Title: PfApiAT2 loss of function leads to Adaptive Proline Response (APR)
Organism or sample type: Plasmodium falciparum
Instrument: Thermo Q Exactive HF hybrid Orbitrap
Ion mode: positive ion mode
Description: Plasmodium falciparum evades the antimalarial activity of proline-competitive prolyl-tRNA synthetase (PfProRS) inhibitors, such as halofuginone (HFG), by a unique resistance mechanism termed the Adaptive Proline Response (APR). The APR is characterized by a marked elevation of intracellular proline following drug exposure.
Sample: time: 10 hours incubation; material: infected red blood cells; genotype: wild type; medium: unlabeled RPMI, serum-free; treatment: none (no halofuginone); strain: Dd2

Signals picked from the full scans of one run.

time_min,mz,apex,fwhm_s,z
2.07,97.065,6.9e5,5,-
2.07,198.076,6.3e5,2,-
2.07,230.175,6.2e5,2,-
2.07,245.138,6.1e5,2,-
2.07,212.092,5.8e5,3,-
2.07,169.122,5.7e5,2,-
2.07,576.410,5.6e5,2,-
2.07,107.086,5.2e5,2,-
2.07,382.295,5.2e5,2,-
2.07,139.075,5.2e5,5,-
2.07,97.101,5.2e5,2,-
2.07,135.117,5.1e5,2,-
2.07,163.148,4.9e5,2,-
2.07,613.265,4.7e5,2,-
2.07,387.303,4.6e5,2,-
2.07,331.128,4.5e5,2,-
2.07,149.132,4.3e5,2,-
2.07,229.143,4.1e5,3,-
2.07,382.315,3.9e5,3,-
2.07,437.373,3.3e5,1,-
2.07,234.162,3.2e5,2,-
2.07,152.070,3.2e5,5,-
2.07,468.390,3.2e5,2,-
2.07,310.237,3.1e5,2,-
2.07,149.096,3.0e5,4,-
2.07,482.405,2.9e5,2,-
2.07,519.488,2.8e5,2,-
2.07,673.285,2.8e5,3,-
2.08,377.045,1.2e6,3,1
2.08,229.180,1.1e6,2,-
2.08,251.164,8.5e5,3,1
2.08,209.117,6.5e5,3,-
2.08,617.178,5.3e5,1,3
2.08,183.138,4.8e5,3,-
2.08,438.378,4.7e5,2,-
2.08,172.169,4.6e5,2,-
2.08,83.086,4.3e5,2,-
2.08,208.170,3.8e5,2,-
2.08,419.352,3.6e5,3,-
2.08,107.070,3.6e5,20,-
2.08,179.107,3.5e5,6,-
2.08,99.081,3.5e5,2,-
2.08,628.384,3.3e5,1,-
2.08,672.410,3.3e5,2,-
2.08,286.274,3.0e5,2,-
2.08,191.143,2.8e5,3,-
2.08,270.242,2.8e5,2,-
2.08,638.571,2.6e6,8,1
2.08,313.273,2.3e6,7,1
2.08,603.535,2.1e6,3,1
2.08,612.555,2.1e6,18,1
2.08,601.519,2.0e6,2,1
2.08,369.351,1.5e6,4,1
2.08,401.341,1.4e6,2,1
2.08,327.308,1.4e6,3,-
2.08,385.346,1.4e6,2,1
2.08,212.165,1.3e6,2,1
2.08,625.518,1.2e6,2,1
2.08,599.504,1.1e6,3,1
2.08,640.587,1.1e6,21,-
2.08,227.212,9.9e5,2,1
2.08,314.305,9.8e5,2,-
2.08,207.159,9.0e5,9,-
2.08,198.149,8.1e5,2,-
2.08,660.556,7.8e5,7,-
2.08,341.304,7.1e5,14,-
2.08,181.159,6.9e5,2,-
2.08,623.502,6.3e5,2,-
2.08,337.273,6.2e5,12,-
2.08,199.169,5.8e5,2,-
2.08,210.185,5.6e5,2,-
2.08,151.112,5.6e5,2,-
2.08,227.128,5.1e5,5,-
2.08,627.534,4.9e5,2,-
2.08,170.117,4.5e5,3,-
2.08,611.543,4.3e5,7,-
2.08,700.570,4.2e5,2,-
2.08,266.172,4.0e5,2,-
2.08,662.571,4.0e5,5,-
2.08,172.133,4.0e5,4,-
2.08,651.534,3.8e5,2,1
2.08,127.076,3.7e5,5,-
2.08,517.367,3.5e5,2,-
2.08,139.112,3.5e5,4,-
2.08,245.174,3.5e5,2,-
2.08,597.488,3.4e5,3,-
2.08,221.190,3.3e5,2,-
2.08,249.148,3.3e5,6,-
2.08,233.153,3.1e5,4,-
2.08,573.487,3.0e5,2,-
2.08,217.107,3.0e5,11,-
2.08,360.060,3.0e5,1,-
2.08,493.389,3.0e5,2,-
2.08,252.196,2.9e5,2,-
2.08,224.164,2.8e5,2,-
2.08,426.342,2.8e5,2,-
2.08,170.154,2.7e5,6,-
2.08,184.073,1.5e6,2,-
2.08,118.065,1.2e6,4,-
2.08,74.096,1.1e6,6,-
2.08,577.519,8.5e5,7,1
2.08,575.503,5.7e5,3,1
2.08,632.524,3.5e5,5,-
2.08,104.107,3.4e5,1,-
2.10,550.629,3.8e5,4,-
2.10,605.549,3.4e5,8,-
2.10,760.583,3.0e5,4,-
2.10,122.081,2.8e5,8,-
2.11,130.159,2.1e6,9,1
2.11,230.140,1.6e6,10,-
2.11,284.331,1.2e6,8,-
2.11,616.175,8.7e5,5,-
2.11,658.540,4.1e5,20,1
2.11,661.559,3.6e5,7,-
2.11,147.076,3.3e5,9,-
2.11,214.081,2.8e5,3,-
2.11,636.555,1.4e6,8,1
2.11,610.540,9.6e5,9,-
2.11,634.540,8.9e5,7,1
2.11,186.213,4.0e5,3,-
2.11,429.372,2.8e5,5,-
2.12,160.023,3.2e5,16,-
2.12,608.525,2.8e5,3,-
2.12,214.100,3.0e5,3,-
2.13,146.081,3.0e5,17,-
2.13,124.087,2.9e6,2,-
2.15,74.096,2.0e6,3,-
2.15,83.060,3.6e5,7,-
2.15,285.334,2.9e5,8,-
2.15,165.087,2.9e5,8,-
2.17,202.216,3.5e6,8,1
2.17,74.096,1.6e6,1,-
2.18,80.948,5.3e5,12,-
2.18,214.079,3.2e5,18,-
2.19,444.056,3.2e5,5,-
2.20,338.050,5.5e5,7,-
2.20,340.047,4.0e5,7,-
2.20,446.053,3.8e5,5,-
2.20,462.349,3.3e5,14,-
2.20,336.052,3.1e5,5,-
2.20,187.218,2.8e5,2,-
2.20,166.097,2.7e5,20,-
2.20,102.128,4.5e5,6,-
2.25,74.096,3.4e6,25,1
2.25,102.128,6.6e5,14,1
2.25,186.218,4.8e5,6,-
2.29,127.050,7.6e5,4,-
2.32,127.050,8.2e5,1,-
2.32,118.065,6.6e5,9,-
2.32,641.590,3.6e5,30,1
2.32,185.114,3.1e5,1,-
2.35,675.675,3.8e5,8,1
2.35,505.327,8.9e5,7,-
2.36,504.323,2.8e6,8,-
2.36,487.297,1.4e6,8,1
2.36,532.355,1.1e6,6,1
2.36,354.336,6.0e5,11,1
2.40,256.227,7.6e5,6,1
2.40,315.133,6.4e5,8,1
2.41,211.169,2.6e6,5,1
2.41,193.159,2.4e6,5,1
2.41,175.148,1.3e6,5,1
2.41,127.050,7.7e5,6,-
2.41,250.177,7.3e5,5,-
2.41,328.321,5.7e5,4,1
2.41,109.101,4.2e5,16,1
2.41,326.305,4.1e5,4,1
2.42,273.253,4.6e5,4,1
2.44,197.154,9.8e5,3,1
2.44,127.050,9.8e5,1,-
2.44,179.143,7.3e5,5,1
2.44,300.289,5.3e5,3,1
2.44,372.346,5.3e5,3,1
2.44,161.132,4.0e5,4,1
2.44,352.320,3.6e5,16,-
2.44,244.190,3.1e6,3,1
2.44,207.159,7.8e5,9,-
2.44,185.115,4.8e5,1,-
2.45,200.164,9.0e5,5,1
2.46,212.164,5.8e5,24,1
2.46,333.144,5.4e5,13,1
2.47,301.118,1.3e6,14,1
2.48,127.050,1.4e6,2,-
2.48,186.149,3.8e5,8,1
2.48,242.211,5.7e5,11,-
2.49,198.149,3.2e5,7,-
2.50,130.159,8.4e5,15,-
2.54,172.133,6.1e5,14,-
2.62,250.987,2.8e6,43,-
2.62,265.003,9.4e5,43,-
2.62,217.199,3.5e5,13,-
2.66,361.139,6.9e5,20,1
2.67,130.159,8.7e5,10,-
2.67,181.159,2.8e5,13,-
2.67,216.196,2.9e6,13,-
2.67,630.191,9.3e5,10,1
2.67,683.194,3.3e5,10,1
2.74,118.065,7.5e5,22,-
2.74,170.117,3.6e5,16,-
2.74,100.076,3.0e5,51,-
